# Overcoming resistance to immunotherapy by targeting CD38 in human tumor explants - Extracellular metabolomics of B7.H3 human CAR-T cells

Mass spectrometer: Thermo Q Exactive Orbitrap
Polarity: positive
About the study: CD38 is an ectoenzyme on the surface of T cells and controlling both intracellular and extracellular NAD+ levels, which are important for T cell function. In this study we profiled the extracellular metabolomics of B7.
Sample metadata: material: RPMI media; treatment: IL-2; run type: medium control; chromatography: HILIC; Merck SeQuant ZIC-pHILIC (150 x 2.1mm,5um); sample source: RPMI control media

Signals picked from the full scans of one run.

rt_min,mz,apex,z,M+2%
8.44,214.071,1.4e7,1,-
8.44,203.067,8.7e6,1,-
8.44,90.055,4.2e6,-,-
8.44,185.056,2.9e6,1,-
8.46,205.068,2.7e7,1,1
8.46,132.066,5.7e6,1,-
8.48,259.093,8.0e6,1,-
8.50,178.071,3.6e6,1,-
8.52,174.088,2.6e7,1,1
8.54,116.071,5.7e7,1,-
8.54,244.082,3.8e7,1,1
8.54,132.102,2.0e7,1,-
8.54,229.118,1.7e7,1,-
8.54,247.140,1.2e7,1,-
8.54,148.097,1.1e7,1,-
8.54,182.081,6.3e6,1,-
8.54,162.113,4.1e6,-,-
8.54,114.092,4.0e6,1,-
8.54,239.139,3.5e6,1,-
8.54,217.082,3.0e6,1,-
8.54,150.058,3.0e6,-,-
8.56,212.095,9.0e7,1,4
8.56,194.103,8.7e7,1,1
8.56,176.092,4.7e7,1,1
8.56,134.081,4.0e6,1,65
8.56,246.097,3.4e6,1,7
8.56,241.130,3.1e6,1,-
8.58,282.118,4.5e7,1,2
8.58,264.108,2.3e7,-,-
8.58,205.118,4.2e6,1,-
8.60,342.120,8.2e6,1,-
8.60,203.053,6.1e6,1,-
8.60,307.026,4.1e6,-,-
8.60,187.108,3.0e6,1,-
8.64,302.071,1.5e7,1,3
8.64,219.098,3.6e6,1,-
8.64,301.075,3.6e6,-,-
8.65,386.147,2.4e7,1,2
8.65,385.150,6.4e6,-,-
8.65,202.035,3.8e6,1,-
8.69,276.108,4.2e6,1,-
8.71,104.107,1.3e7,-,-
8.71,294.118,1.1e7,1,2
8.71,132.102,7.4e6,-,-
8.71,182.081,3.8e6,-,-
8.79,180.087,7.0e6,1,-
8.79,162.076,4.8e6,-,-
8.79,157.074,3.4e6,-,-
8.81,104.107,2.8e8,-,-
8.81,198.098,1.2e7,1,-
8.81,203.053,9.8e6,1,-
8.81,709.073,8.6e6,-,-
8.81,264.054,4.4e6,1,-
8.81,158.118,3.7e6,-,-
8.81,448.051,3.5e6,-,-
8.83,711.070,1.6e7,1,-
8.83,501.055,4.2e6,-,-
8.83,282.064,3.8e6,-,-
8.83,310.113,3.6e6,-,-
8.85,132.066,7.1e8,1,1
8.85,120.066,2.1e8,1,2
8.85,102.055,3.2e7,1,-
8.85,74.060,1.7e7,1,-
8.85,499.058,5.5e6,-,-
8.85,338.050,5.4e6,-,-
8.85,144.066,3.9e6,-,-
8.85,336.053,3.1e6,-,-
8.86,156.077,1.0e9,1,-
8.86,110.071,1.7e8,1,-
8.86,90.055,1.8e7,-,-
8.86,713.067,1.8e7,1,82
8.86,118.079,1.6e7,-,-
8.86,125.076,9.5e6,-,-
8.86,717.061,8.8e6,1,43
8.86,130.050,8.8e6,1,16
8.86,104.103,5.7e6,-,-
8.86,446.054,4.7e6,-,-
8.86,444.057,4.6e6,-,-
8.86,340.047,4.4e6,-,-
8.86,497.061,4.2e6,-,-
8.86,104.103,3.8e6,-,-
8.88,132.077,8.1e8,1,-
8.88,258.110,1.5e8,1,1
8.88,165.088,9.1e7,-,-
8.88,441.163,1.7e7,1,4
8.88,178.059,1.4e7,1,-
8.88,114.066,6.9e6,-,-
8.90,104.107,1.1e9,1,-
8.90,133.069,4.6e7,1,-
8.90,86.060,3.3e7,1,-
8.90,114.055,1.6e7,1,-
8.90,157.074,1.0e7,1,-
8.90,292.156,8.9e6,1,-
8.90,133.074,8.6e6,-,-
8.90,111.055,4.0e6,-,-
8.90,164.085,3.8e6,-,-
8.90,105.104,3.2e6,-,-
8.92,132.061,6.9e6,-,-
8.92,132.071,6.8e6,-,-
8.92,132.072,6.7e6,-,-
8.92,132.082,5.2e6,-,-
8.92,132.087,3.0e6,-,-
8.94,134.081,4.6e6,-,-
8.96,265.112,6.4e7,1,5
8.96,133.074,7.5e6,-,-
8.96,132.071,5.0e6,-,-
8.98,122.071,1.8e7,1,-
8.98,114.055,1.3e7,-,-
8.98,144.048,8.0e6,-,-
9.00,133.069,3.7e7,1,-
9.00,500.179,3.5e6,1,-
9.02,129.066,8.3e7,1,-
9.02,90.055,4.2e7,1,-
9.02,164.092,6.9e6,1,-
9.02,132.062,5.3e6,-,-
9.02,83.060,4.8e6,-,-
9.04,217.130,9.9e6,1,-
9.04,291.119,4.6e6,1,-
9.04,94.062,3.6e6,-,-
9.06,309.129,4.3e7,1,2
9.07,407.076,6.3e6,1,10
9.07,229.130,3.0e6,1,-
9.09,104.107,1.3e8,-,-
9.11,297.057,4.6e7,1,9
9.11,391.102,4.0e7,1,3
9.11,203.053,2.6e7,1,-
9.11,390.106,9.6e6,-,-
9.11,307.026,6.5e6,1,-
9.11,385.150,5.1e6,-,-
9.11,319.039,3.2e6,-,-
9.13,386.146,2.2e7,1,4
9.13,234.077,3.3e6,1,-
9.13,302.071,3.2e6,-,-
9.13,148.061,3.0e6,-,-
9.15,147.077,2.2e8,-,-
9.15,130.050,2.1e8,-,-
9.19,84.045,3.8e7,-,-
9.19,147.069,4.2e6,-,-
9.21,169.059,4.7e7,1,-
9.21,229.118,4.1e7,1,1
9.21,146.093,3.3e7,1,-
9.21,151.048,6.5e6,-,-
9.21,152.032,4.6e6,-,-
9.21,357.108,3.7e6,1,-
9.23,146.093,2.7e7,1,-
9.23,185.033,3.8e6,-,-
9.27,84.045,7.0e7,1,-
9.27,147.072,1.0e7,-,-
9.27,130.045,8.7e6,-,-
9.29,148.080,8.4e7,1,-
9.29,171.077,2.8e7,1,-
9.29,101.071,2.1e7,-,-
9.29,147.072,9.3e6,-,-
9.29,147.082,7.9e6,-,-
9.29,130.046,7.4e6,-,-
9.29,146.082,5.0e6,-,-
9.29,102.055,4.9e6,1,-
9.29,191.041,2.9e6,-,-
9.30,177.124,3.4e6,-,-
9.32,147.077,1.5e9,1,1
9.32,130.050,1.3e9,1,1
9.32,84.045,7.3e7,1,-
9.32,190.119,2.9e6,-,-
9.34,148.074,1.1e7,-,-
9.34,131.047,4.5e6,-,-
9.36,133.061,2.6e7,-,-
9.36,147.085,4.6e6,-,-
9.36,147.067,2.9e6,-,-
9.38,147.124,3.4e6,-,-
9.40,126.022,4.0e6,-,-
9.46,268.103,4.6e6,-,-
9.48,133.061,1.4e8,1,1
9.48,116.034,9.6e6,1,-
9.48,250.092,3.7e6,1,-
9.48,128.071,3.5e6,-,-
9.50,87.055,1.1e7,1,-
9.50,423.111,6.5e6,1,-
9.51,155.043,1.3e7,1,-
9.51,90.055,4.2e6,-,-
9.51,454.111,3.2e6,1,8
9.57,114.091,4.7e6,-,-
9.59,132.066,4.0e6,-,-
9.63,227.114,3.9e7,1,-
9.63,203.114,3.0e7,1,-
9.63,267.098,3.3e6,-,-
9.67,106.050,3.4e7,-,-
9.67,144.066,3.3e6,1,-
9.69,162.076,1.4e7,1,2
9.71,156.077,8.2e7,-,-
9.71,132.102,1.7e7,1,-
9.71,165.088,7.0e6,-,-
9.71,114.091,4.6e6,-,-
9.73,110.071,1.1e7,1,-
9.73,76.039,8.0e6,1,-
9.75,106.050,9.2e7,1,1
9.75,118.061,1.2e7,1,-
9.75,175.072,7.3e6,1,-
9.75,88.039,6.4e6,1,-
9.76,212.095,5.1e7,1,5
9.76,247.140,8.3e6,1,-
9.80,242.077,6.8e7,1,1
9.80,291.119,4.6e6,1,-
9.82,159.077,5.6e7,-,-
9.82,102.055,1.2e7,-,-
9.86,148.061,3.6e8,1,1
9.86,84.045,1.9e7,1,-
9.86,154.074,1.7e7,-,-
9.86,184.073,7.6e6,1,-
9.86,164.074,4.8e6,1,-
9.88,149.064,2.0e7,1,1
9.88,136.064,4.6e6,-,-
9.90,176.103,1.0e8,1,1
9.90,159.077,8.5e7,1,1
9.90,198.085,9.9e6,1,-
9.90,113.071,5.9e6,1,-
9.92,309.129,9.2e6,-,-
9.92,342.140,3.3e6,-,-
9.94,116.071,4.2e6,1,-
9.98,134.045,1.7e7,-,-
10.03,162.076,1.1e7,-,-
10.03,220.082,8.2e6,1,-
10.05,134.045,5.3e7,1,1
10.05,199.044,8.3e6,1,-
10.05,88.039,7.9e6,1,-
10.05,116.034,3.8e6,1,-
10.05,144.066,3.7e6,1,-
10.07,120.066,4.7e6,-,-
10.09,114.091,4.1e6,-,-
10.15,277.151,8.2e6,1,-
10.19,310.113,8.3e6,1,-
10.28,166.071,2.8e8,1,1
10.30,276.119,2.9e7,1,2
10.32,120.066,8.9e6,1,-
10.36,205.082,3.5e6,1,-
10.40,118.086,5.5e6,-,-
10.40,176.067,3.8e6,1,-
10.42,291.640,4.9e6,2,-
10.44,342.140,3.8e6,1,-
10.48,210.061,3.3e6,1,5
10.50,230.066,1.3e7,1,-
10.51,114.092,4.2e6,-,-
10.51,104.071,4.1e6,-,-
10.51,171.113,3.9e6,1,-
10.55,263.013,1.9e7,1,9
10.55,235.093,3.9e6,1,-
10.55,278.987,3.0e6,-,-
10.55,296.098,2.9e6,1,-
10.55,278.087,2.9e6,1,-
10.57,241.031,3.4e8,1,9
10.59,249.045,7.4e6,-,-
10.65,260.077,4.2e6,1,-
10.77,416.861,7.0e6,1,2
10.77,218.125,3.6e6,1,-
10.92,247.140,3.9e6,1,-
11.06,319.161,1.2e7,1,2
11.06,441.146,9.1e6,1,2
11.06,337.193,4.8e6,-,-
11.09,337.172,6.5e8,1,2
11.11,335.156,4.6e6,-,-
11.17,130.050,5.1e6,-,-
11.21,175.144,2.0e7,1,-
11.32,233.125,2.4e7,1,1
11.34,203.150,6.0e7,1,-
11.44,156.077,5.6e6,1,-
11.46,430.099,6.4e6,1,8
11.54,277.103,6.0e6,1,2
11.56,370.074,4.7e6,1,8
11.58,177.087,6.4e6,-,-
11.58,442.147,6.0e6,1,3
11.64,304.162,4.8e6,1,1
11.71,205.155,5.7e6,1,-
11.77,309.166,2.0e7,1,-
12.17,189.160,1.0e7,1,1
12.43,116.071,5.0e7,-,-
12.43,115.087,1.4e7,-,-
12.52,116.071,6.3e7,1,1
12.52,133.097,6.1e7,1,1
12.52,115.087,1.8e7,1,-
12.52,134.101,3.4e6,1,-
12.80,161.129,2.2e7,1,-
13.18,177.087,1.1e7,-,-
13.18,171.113,2.9e6,-,-
13.31,177.087,1.7e7,1,1
13.31,337.172,9.9e6,1,2
13.31,132.102,6.7e6,1,-
13.31,156.077,4.2e6,1,-
13.31,118.086,3.7e6,-,-
13.41,137.104,3.2e6,-,-
13.49,212.095,2.0e7,-,-
13.51,130.086,1.5e8,1,-
13.51,358.201,4.7e6,1,5
13.53,147.113,2.8e8,1,-
13.53,148.116,2.0e7,1,-
13.53,84.081,9.4e6,1,-
13.53,129.102,7.7e6,1,-
13.53,191.077,3.7e6,1,-
13.53,169.095,3.1e6,1,-
13.55,137.104,6.0e6,-,-
13.57,155.127,1.2e7,-,-
13.57,131.090,9.5e6,1,-
13.66,128.071,3.2e6,-,-
13.72,132.102,4.6e6,-,-
13.80,132.102,4.1e6,-,-
13.80,116.071,3.9e6,-,-
13.94,197.101,6.6e6,-,-
13.94,175.180,3.0e6,-,-
13.97,127.098,4.8e6,-,-
13.99,116.071,1.1e7,1,-
14.01,175.119,1.5e9,1,-
14.01,176.116,2.1e7,1,-
14.01,158.093,1.5e7,1,-
14.05,175.127,1.1e7,-,-
14.05,116.071,1.1e7,-,-
14.05,219.109,7.1e6,1,-
14.05,175.129,5.8e6,-,-
14.05,523.343,5.4e6,1,5
14.05,70.065,3.5e6,-,-
14.05,175.182,3.3e6,-,-
14.07,349.231,3.4e7,1,2
14.09,175.109,5.8e6,-,-
14.11,130.098,1.6e7,-,-
14.11,175.057,3.3e6,-,-
14.13,175.126,6.9e6,-,-
14.15,185.127,1.5e7,-,-
14.15,127.098,7.0e6,-,-
14.21,371.212,6.4e6,-,-
14.24,386.207,4.4e6,1,-
14.34,132.102,3.4e6,-,-
14.42,128.071,3.2e6,-,-
14.50,189.135,2.8e7,1,-
14.57,132.102,5.0e6,-,-
15.01,156.077,3.5e6,-,-
15.22,175.119,6.6e7,-,-
15.38,175.119,5.5e7,-,-
15.56,175.119,4.6e7,-,-
15.56,118.086,5.6e6,-,-
15.78,175.119,4.3e7,-,-
15.78,171.113,3.3e6,-,-
15.91,175.119,3.5e7,-,-
15.91,132.102,8.1e6,-,-
16.09,175.119,3.0e7,-,-
16.25,171.113,3.0e6,-,-
16.43,132.102,7.6e6,-,-
16.80,290.124,3.2e6,-,-
17.26,175.119,1.7e7,-,-
17.44,165.087,1.3e7,1,1
17.50,582.274,2.9e6,-,-
17.54,128.947,2.9e6,-,-
17.65,129.957,7.8e6,-,-
17.67,826.740,3.0e6,1,-
17.71,380.875,8.8e7,-,-
17.71,446.846,6.1e7,-,-
17.71,486.839,3.4e7,1,-
17.71,552.811,3.1e7,1,4
17.71,592.803,1.1e7,1,-
17.71,314.903,1.1e7,-,-
17.71,636.793,1.1e7,-,-
17.71,658.775,1.0e7,-,-
17.71,782.776,6.4e6,-,-
17.71,420.867,6.2e6,-,-
17.71,720.775,5.7e6,1,-
17.71,804.758,5.3e6,1,-
17.71,764.739,4.5e6,-,-
17.71,354.895,3.9e6,-,-
17.71,398.885,3.8e6,-,-
17.71,698.766,3.3e6,1,-
17.71,242.284,3.2e6,1,-
17.71,844.776,2.9e6,-,-
17.73,128.954,7.1e8,-,-
17.73,234.918,2.3e8,1,-
17.73,274.910,2.2e8,-,-
17.73,340.882,1.3e8,1,2
17.73,424.865,2.8e7,1,-
17.73,208.939,1.8e7,-,-
17.73,530.829,1.3e7,1,-
17.73,592.829,1.3e7,-,-
17.73,676.811,1.2e7,1,-
17.73,614.811,1.2e7,1,4
17.73,654.830,1.1e7,1,-
17.73,698.793,9.1e6,1,7
17.73,822.794,8.0e6,1,5
17.73,130.958,4.5e6,-,-
17.75,318.900,3.0e7,-,-
17.75,402.883,2.8e7,-,-
17.75,486.865,1.6e7,1,-
17.75,570.847,1.5e7,1,4
17.75,358.893,1.2e7,-,-
17.75,296.918,1.0e7,-,-
17.75,548.866,7.6e6,1,5
17.75,526.884,6.7e6,1,6
17.75,800.812,6.0e6,-,-
17.75,906.777,5.6e6,-,-
17.75,884.795,4.7e6,-,-
17.75,212.936,4.0e6,-,-
17.76,168.946,7.8e7,-,-
17.76,508.847,1.6e7,-,-
17.76,252.928,1.3e7,1,-
17.76,464.883,1.1e7,1,-
17.76,716.830,7.5e6,-,-
17.76,738.812,6.8e6,1,5
